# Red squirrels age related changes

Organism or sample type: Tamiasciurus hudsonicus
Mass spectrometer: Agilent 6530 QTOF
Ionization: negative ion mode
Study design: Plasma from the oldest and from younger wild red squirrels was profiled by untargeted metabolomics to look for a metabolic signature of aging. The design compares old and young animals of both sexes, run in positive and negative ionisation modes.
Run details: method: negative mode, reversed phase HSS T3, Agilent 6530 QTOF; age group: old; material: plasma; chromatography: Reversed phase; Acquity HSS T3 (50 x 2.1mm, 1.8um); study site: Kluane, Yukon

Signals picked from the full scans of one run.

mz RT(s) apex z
292.082 58 3.5e3 -
226.064 58 2.5e3 -
323.007 58 2.5e3 -
331.091 58 1.7e3 -
180.062 59 8.9e3 -
313.052 59 6.9e3 -
263.038 59 5.3e3 -
159.030 59 4.8e3 -
298.085 59 3.5e3 -
232.974 59 2.1e3 -
444.997 60 3.9e3 -
148.042 60 3.4e3 -
226.977 60 7.1e3 -
160.021 60 6.6e3 -
118.997 60 6.1e3 -
137.986 60 5.0e3 -
280.995 61 7.5e3 -
334.054 61 1.8e3 -
96.924 62 8.9e3 -
70.981 62 6.7e3 -
166.973 62 5.6e3 -
148.939 62 5.1e3 -
245.021 62 3.8e3 -
357.064 62 3.2e3 -
280.008 62 2.9e3 -
379.049 62 2.5e3 -
258.956 62 2.4e3 -
216.868 62 2.3e3 -
134.014 62 2.2e3 -
62.960 62 1.9e3 -
172.966 62 6.7e3 -
248.946 63 3.8e3 -
112.948 63 2.8e3 -
357.105 64 2.3e3 -
321.050 64 2.0e3 -
325.031 64 1.8e3 -
175.027 64 1.6e3 -
216.044 65 2.1e3 -
250.955 65 2.0e3 -
259.002 65 2.0e3 -
